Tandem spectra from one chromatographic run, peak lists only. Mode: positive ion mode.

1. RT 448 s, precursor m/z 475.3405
MAJOR:
223.1291; 473.8185; 475.3385
MINOR:
105.0726; 121.1111; 131.0794; 154.0959; 172.1231; 187.1027; 191.0730; 213.1785; 214.9535; 215.1311; 226.2166; 233.1175; 233.1539; 303.2099; 313.2783; 321.1121; 359.2443; 412.3113; 414.4015; 415.4060; 458.3023; 472.3588; 473.3270; 473.3585; 473.4140

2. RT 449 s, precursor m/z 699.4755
MAJOR:
699.4744
MINOR:
107.1105; 109.1057; 171.1096; 226.9547; 239.1307; 249.1488; 283.1508; 298.1649; 395.3960; 401.2280; 402.2294; 403.2449; 440.2377; 472.7561; 525.3661; 547.3928; 582.6792; 607.9168; 673.4084; 683.4750; 693.1131; 693.4482; 695.5157; 696.4105; 696.4781; 697.4679; 697.7330

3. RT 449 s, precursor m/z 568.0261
MAJOR:
226.9499; 565.4026; 566.3720; 568.0246
MINOR:
109.1021; 189.1645; 195.1348; 209.1157; 219.1394; 239.1553; 251.2107; 259.1263; 275.1560; 303.6807; 327.1442; 442.2636; 452.0442; 460.2820; 517.8680; 520.3644; 540.5935; 547.3732; 548.6776; 564.3892; 564.4335; 565.3142; 565.4856; 566.4138

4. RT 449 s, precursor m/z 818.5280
MAJOR:
818.5297
MINOR:
127.8551; 279.1266; 296.1391; 311.1803; 365.1325; 365.2997; 366.1668; 385.1860; 423.1896; 424.7920; 439.3911; 453.3369; 543.3176; 660.5745; 673.3826; 718.5035; 747.5321; 749.5252; 815.1785; 815.5162; 815.5834; 815.6247; 815.6838; 816.0049; 816.0629; 816.5179

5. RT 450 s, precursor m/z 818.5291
MAJOR:
818.5283
MINOR:
149.0962; 159.1172; 184.0729; 191.0369; 335.1736; 348.1851; 376.2771; 388.2240; 407.2988; 410.3666; 423.2601; 435.2696; 453.3428; 497.2161; 549.3387; 577.4205; 707.0288; 758.4739; 798.9926; 814.5060; 815.5063; 815.5625; 815.6520; 816.0712; 816.1829; 816.4952; 816.5425

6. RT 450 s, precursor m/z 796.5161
MAJOR:
796.5145
MINOR:
187.1077; 187.1594; 252.7224; 337.1065; 358.2493; 365.1329; 401.2335; 453.3431; 513.3501; 569.2684; 699.0304; 730.5822; 759.9794; 771.7427; 792.5114; 793.0070; 793.4852; 793.5315; 793.8937; 793.9958; 794.5388; 794.9058

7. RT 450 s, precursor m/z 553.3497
MAJOR:
471.3661; 472.3719; 550.3688; 551.3918; 553.3477
MINOR:
121.0999; 165.9466; 166.0864; 167.1090; 168.8952; 183.1414; 192.9488; 193.0845; 209.0982; 261.0566; 266.1869; 271.1749; 307.1103; 343.1644; 383.1589; 459.8182; 475.3101; 477.3499; 493.3740; 511.3383; 522.8845; 534.4061; 550.4174

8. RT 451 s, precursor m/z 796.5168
MAJOR:
796.5153
MINOR:
141.1133; 165.8392; 205.0836; 246.1277; 249.1600; 261.2015; 265.1921; 269.1445; 317.1830; 365.1334; 414.3365; 431.3080; 501.2867; 534.5952; 718.5609; 733.5153; 737.8680; 759.4850; 787.5290; 790.4904; 792.5576; 793.4281; 793.5336; 794.4247; 794.5015; 794.5407; 794.9588

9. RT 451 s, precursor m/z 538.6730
MAJOR:
538.6719
MINOR:
95.0852; 125.1005; 193.1289; 205.0836; 209.1032; 211.0853; 263.1301; 265.9861; 277.1038; 306.2004; 313.2755; 330.1183; 351.2535; 378.2899; 399.2846; 495.3366; 496.3535; 503.3516; 513.9973; 519.3580; 524.4120; 529.0921; 534.1080; 535.3589; 536.3586; 536.3978

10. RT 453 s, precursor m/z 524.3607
MAJOR:
524.3617
MINOR:
521.3749

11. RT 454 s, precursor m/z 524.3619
MAJOR:
524.3616
MINOR:
483.3468; 522.3808

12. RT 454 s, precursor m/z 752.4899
MAJOR:
752.4882
MINOR:
111.0417; 119.0864; 158.9608; 188.1070; 254.1514; 261.2174; 353.2985; 354.3009; 367.9763; 586.3809; 641.4619; 665.5074; 686.3914; 712.4647; 715.4271; 716.4548; 748.5242; 748.9603; 749.2884; 749.4092; 749.4620; 749.5043; 749.5178; 750.4150; 750.4777; 750.8774; 750.9233

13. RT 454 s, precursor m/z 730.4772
MAJOR:
730.4765
MINOR:
213.1143; 235.0918; 353.3134; 493.3441; 661.3474; 665.4990; 665.9232; 666.4976; 667.5112; 692.4451; 726.4394; 726.9644; 727.4523; 727.5067; 727.9896; 728.4957; 728.9235

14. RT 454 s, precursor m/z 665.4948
MAJOR:
662.3597; 662.4350; 665.4925
MINOR:
90.9201; 145.1012; 209.0763; 310.3004; 313.2758; 341.2113; 353.2278; 354.2247; 393.2832; 409.2509; 410.2607; 437.3425; 445.7412; 478.3282; 507.4492; 523.3587; 542.4080; 547.3621; 548.3571; 649.4264; 662.4957; 662.9387; 663.3599; 663.4461; 663.9404

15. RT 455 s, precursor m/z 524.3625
MAJOR:
524.3623
MINOR:
521.3745

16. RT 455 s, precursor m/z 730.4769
MAJOR:
730.4769
MINOR:
129.0700; 158.9846; 227.1272; 245.1523; 351.1893; 403.2406; 409.9928; 475.3109; 503.3742; 524.3688; 661.3546; 662.3692; 665.4981; 665.5573; 666.5046; 686.9550; 692.4385; 693.4309; 693.9391; 694.4394; 699.9787; 708.4584; 726.5218; 727.4390; 727.5648; 728.3432; 728.4974

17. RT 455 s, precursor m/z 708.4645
MAJOR:
708.4641
MINOR:
158.9671; 305.1364; 339.2897; 401.2183; 704.4956; 705.3839; 705.4819; 706.3849; 706.4873

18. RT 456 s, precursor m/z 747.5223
MAJOR:
629.4606; 747.5240
MINOR:
142.9357; 245.1523; 267.1247; 275.1709; 283.1245; 375.2139; 431.2709; 453.3604; 463.2575; 491.3195; 531.3956; 549.8385; 561.3818; 585.4337; 630.4639; 691.5596; 708.4584; 708.9518; 709.3744; 709.4654; 709.9620; 710.4564; 714.9790; 743.9702; 745.5082; 746.0039

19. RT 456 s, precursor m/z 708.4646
MAJOR:
708.4642
MINOR:
365.1381; 704.4971; 704.9307; 705.3820; 705.4527; 705.5002; 706.3877; 706.4794

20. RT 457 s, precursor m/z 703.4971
MAJOR:
585.4380; 703.4973
MINOR:
142.9380; 202.1413; 239.0855; 265.1042; 267.1714; 277.1504; 281.1472; 287.1421; 309.1221; 321.1015; 333.1713; 373.2943; 401.2306; 402.2401; 419.2211; 420.2248; 449.3333; 521.3497; 529.3990; 561.6471; 586.4354; 587.4562; 699.4772; 699.9710; 700.4781; 701.4837

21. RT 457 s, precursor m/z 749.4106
MAJOR:
749.4092
MINOR:
142.9372; 163.0979; 195.0610; 207.0964; 237.1486; 239.0872; 371.1550; 405.2853; 437.2479; 464.2473; 472.2811; 491.2905; 629.4596; 629.5334; 630.4619; 631.4540; 645.4740; 664.4442; 664.9471; 686.4421; 686.9520; 708.4734; 714.9803; 745.5079; 746.4618; 746.5225; 747.5283

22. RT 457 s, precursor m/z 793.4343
MAJOR:
793.4366
MINOR:
131.0157; 151.1495; 157.1122; 184.0739; 239.0869; 249.1445; 281.1405; 287.1423; 334.2248; 387.2503; 390.1863; 403.2404; 493.2609; 673.4825; 674.4828; 690.4445; 694.4913; 708.0718; 708.4722; 708.9619; 757.0157; 760.9854; 761.2454; 789.4280; 789.5523; 790.5701; 791.5822

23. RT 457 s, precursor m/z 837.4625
MAJOR:
837.4593
MINOR:
90.9771; 226.9563; 259.2097; 287.1491; 333.1532; 357.2758; 413.3255; 420.2390; 423.3087; 435.2928; 441.3278; 493.3529; 615.4519; 629.4467; 655.4385; 670.9138; 686.4392; 717.5080; 718.5107; 719.5192; 793.5511; 823.3812; 833.5728; 834.5571; 834.6114; 835.5741; 835.6091

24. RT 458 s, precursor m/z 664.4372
MAJOR:
664.4373
MINOR:
660.4709; 661.3530; 661.4758; 661.8855; 662.3520; 662.4496; 662.9366

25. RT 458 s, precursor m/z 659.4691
MAJOR:
659.4691
MINOR:
102.0572; 125.0687; 145.0305; 199.1019; 213.1753; 261.1060; 264.1276; 265.0963; 280.0881; 315.2625; 317.1761; 347.1767; 361.2252; 375.1884; 415.2613; 419.2174; 421.3386; 467.2893; 471.8397; 493.3529; 521.3580; 541.4078; 542.3989; 624.4025; 628.4090; 656.4691; 657.4675

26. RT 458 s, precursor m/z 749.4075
MAJOR:
749.4091
MINOR:
101.9910; 131.0109; 142.9413; 206.0757; 243.1187; 250.2218; 279.1445; 287.1409; 309.1279; 377.2422; 452.2638; 615.3625; 629.4576; 630.4622; 664.4362; 664.9468; 665.4520; 670.4509; 673.9860; 686.4417; 712.4221; 726.9481; 745.5168; 745.9615; 746.5045; 747.4928; 747.5314

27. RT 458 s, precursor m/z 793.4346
MAJOR:
673.4796; 791.5804; 793.4356
MINOR:
94.0313; 158.0480; 195.0597; 220.9386; 239.0786; 250.1464; 269.8886; 339.1024; 345.1566; 353.1564; 383.4705; 413.0702; 439.3159; 525.3932; 659.4682; 670.2639; 674.4893; 701.4881; 708.9921; 728.4931; 746.5081; 755.9918; 789.5214; 790.4666; 791.4203

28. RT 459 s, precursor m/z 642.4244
MAJOR:
642.4239
MINOR:
317.1719; 639.4097; 640.4341; 640.4598

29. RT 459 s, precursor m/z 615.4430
MAJOR:
615.4442
MINOR:
109.1014; 139.0045; 139.0750; 159.0294; 159.1222; 166.0952; 171.1042; 191.1073; 205.0805; 263.1247; 297.1251; 315.1552; 317.1700; 331.1714; 337.1700; 337.1947; 345.1490; 347.2158; 360.2959; 361.1921; 489.2755; 562.2681; 576.2451; 579.2994; 591.0510; 613.4293; 613.4445

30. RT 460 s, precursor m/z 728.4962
MAJOR:
728.4951
MINOR:
109.1056; 365.1283; 401.2342; 402.2305; 403.2486; 428.2042; 484.3811; 550.9664; 588.7954; 642.4143; 642.9218; 643.9354; 647.4763; 659.4418; 664.4300; 664.4675; 664.9385; 675.0082; 685.4418; 692.4559; 693.4687; 724.8369; 725.4286; 725.4412; 725.4858; 726.5414; 726.9557

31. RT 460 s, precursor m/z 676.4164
MAJOR:
642.4222; 642.9257; 643.4260
MINOR:
365.1403; 643.9269; 644.4225; 673.4590; 674.4676

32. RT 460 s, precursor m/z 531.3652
MAJOR:
531.3639
MINOR:
100.1139; 129.9909; 151.1134; 177.0703; 195.1235; 218.1101; 233.1093; 234.1170; 249.1141; 255.8076; 261.1112; 277.1482; 334.2822; 340.2971; 363.1286; 412.3064; 418.2918; 434.1418; 449.3166; 458.2928; 462.3117; 488.3944; 511.2816; 528.3986; 528.4741; 529.3544; 529.4048

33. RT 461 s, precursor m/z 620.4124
MAJOR:
620.4121
MINOR:
291.1938; 335.1888; 583.3781; 597.0675; 617.3852; 617.4390; 618.4184; 618.4357; 618.9050

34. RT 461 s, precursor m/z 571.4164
MAJOR:
571.4171
MINOR:
155.0699; 159.1124; 159.9966; 207.0791; 209.1129; 215.0143; 225.0187; 234.0794; 244.1352; 248.1660; 263.1366; 273.1754; 287.1454; 288.1534; 289.1081; 290.1437; 317.1711; 389.2596; 497.6514; 527.3874; 546.6255; 557.2913; 563.3021; 568.3856; 568.8605; 569.3858; 569.3948

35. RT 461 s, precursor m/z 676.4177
MAJOR:
642.4227; 642.9278; 643.4289; 673.4669
MINOR:
273.8562; 316.1638; 335.1855; 337.0954; 349.2350; 357.2343; 365.1400; 417.2225; 419.2406; 420.2373; 507.3522; 526.2966; 557.3682; 617.4102; 620.4089; 634.7162; 642.4965; 643.9363; 645.3260; 653.9016; 653.9402; 672.9027; 674.4402; 674.5125

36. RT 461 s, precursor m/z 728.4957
MAJOR:
728.4966
MINOR:
271.1022; 304.1535; 306.1748; 329.2458; 346.1699; 357.2719; 365.0946; 387.1517; 394.2305; 401.2298; 423.3078; 432.2682; 437.3262; 558.8320; 642.4376; 642.9208; 659.4986; 664.4671; 664.9438; 693.4851; 724.4425; 724.8539; 725.5012; 725.9677; 726.4818; 726.5427; 726.7827

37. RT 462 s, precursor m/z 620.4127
MAJOR:
620.4123
MINOR:
177.1110; 313.2713; 617.4403; 618.4216

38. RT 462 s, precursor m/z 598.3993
MAJOR:
598.3993
MINOR:
319.1589; 329.2446; 591.7196; 595.3853; 596.4092; 596.4559; 596.8397

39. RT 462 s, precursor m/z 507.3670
MAJOR:
507.3661
MINOR:
107.0880; 109.0954; 146.0912; 148.0809; 163.0903; 173.0322; 195.0995; 210.1351; 223.1346; 229.1510; 230.1481; 233.1054; 247.8248; 251.1267; 257.2455; 313.2738; 314.2744; 327.2093; 335.2690; 337.7239; 342.1823; 355.2845; 489.3426; 504.3862; 505.2186; 505.2708; 505.3502

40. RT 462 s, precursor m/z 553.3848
MAJOR:
553.3830
MINOR:
126.0338; 152.8642; 211.1001; 223.1388; 267.1180; 273.1099; 295.1581; 317.1798; 341.3043; 352.9889; 489.3910; 499.6545; 503.3372; 532.0103; 535.8746; 538.3863; 548.4314; 550.3735; 550.8505; 551.3908; 551.6225; 551.6698; 551.7994

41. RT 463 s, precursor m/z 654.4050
MAJOR:
620.4128; 620.9081
MINOR:
108.9688; 225.1442; 226.9493; 254.1443; 275.2172; 359.2142; 403.2045; 458.3407; 463.3908; 540.6403; 576.3651; 596.9088; 597.4267; 598.3962; 598.8931; 613.8842; 619.3980; 621.4133; 621.9064; 622.4124; 624.8559; 650.4756; 651.4390; 651.5414; 652.4567; 652.5497

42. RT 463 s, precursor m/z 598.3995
MAJOR:
598.3986
MINOR:
269.1642; 333.1895; 595.3869; 595.4155; 596.0579; 596.3614; 596.4298; 596.6990

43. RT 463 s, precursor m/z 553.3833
MAJOR:
551.3919; 553.3838
MINOR:
211.0938; 550.3789

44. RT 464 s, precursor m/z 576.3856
MAJOR:
576.3864
MINOR:
317.1698; 507.3667; 508.3710; 509.3708; 514.3756; 573.3877; 574.3845

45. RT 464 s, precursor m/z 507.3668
MAJOR:
507.3647
MINOR:
109.1099; 127.9474; 135.0639; 141.0024; 155.1171; 161.0902; 171.0992; 173.1159; 177.0151; 181.1156; 193.0793; 195.1006; 197.1050; 248.8213; 251.1301; 252.1226; 313.2708; 315.2772; 323.1139; 327.2972; 348.2674; 443.2976; 459.2692; 459.3358; 486.8471; 504.4040; 505.3460

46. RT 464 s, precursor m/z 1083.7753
MAJOR:
1083.7747
MINOR:
167.1171; 177.1262; 226.9484; 231.1028; 260.2384; 265.9646; 277.2133; 289.1489; 331.1816; 447.2125; 447.3092; 454.3857; 518.7694; 533.3870; 535.4579; 551.3917; 552.3885; 553.3734; 573.3696; 603.4046; 617.3931; 674.9941; 862.5519; 1080.6454; 1081.4563; 1081.7323; 1081.8441

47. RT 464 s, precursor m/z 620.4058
MAJOR:
620.4119
MINOR:
110.1051; 112.9527; 219.1426; 226.1209; 237.0169; 257.2413; 267.1779; 280.1311; 281.1305; 289.1353; 295.1991; 313.2668; 379.2015; 534.3979; 538.3559; 553.3895; 554.3879; 554.8702; 576.3813; 577.4139; 597.0475; 605.4621; 606.3886; 617.4341; 617.9073; 618.4242; 618.8605

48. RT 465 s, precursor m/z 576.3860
MAJOR:
576.3857
MINOR:
321.1623; 507.3655; 573.3715; 574.3812

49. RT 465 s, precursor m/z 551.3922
MAJOR:
549.3767; 551.3926
MINOR:
138.1005; 139.0747; 153.0913; 197.1155; 211.0965; 211.1312; 255.1698; 313.2034; 355.2478; 369.2664; 385.2510; 389.2552; 447.2902; 503.3163; 505.3427; 543.3887

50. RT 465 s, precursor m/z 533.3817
MAJOR:
533.3805
MINOR:
91.0435; 95.0852; 168.1468; 175.0810; 195.0266; 195.0984; 196.1038; 221.1116; 224.0920; 226.9918; 236.1909; 249.1168; 251.1254; 261.2112; 265.2565; 266.2619; 275.1226; 277.1524; 330.8414; 332.9643; 339.2874; 340.2972; 347.2549; 361.2800; 421.3279; 531.1984; 531.3716

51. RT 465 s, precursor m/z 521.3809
MAJOR:
519.3606; 521.3783
MINOR:
121.0651; 133.0951; 135.0800; 149.1037; 149.1377; 178.1359; 182.1876; 184.8896; 186.0867; 195.1016; 209.1165; 209.1503; 209.8468; 215.2010; 249.1098; 263.1237; 264.2043; 265.1403; 313.2761; 321.2474; 327.2143; 381.1225; 413.3819; 451.3387; 456.2610; 460.9111

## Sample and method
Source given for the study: Homo sapiens
MS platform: maXis
Study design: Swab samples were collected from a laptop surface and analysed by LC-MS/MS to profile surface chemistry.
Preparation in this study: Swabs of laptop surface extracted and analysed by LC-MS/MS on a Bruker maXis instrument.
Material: laptop surface swab
Setting: laptop surface
Title: laptop v3
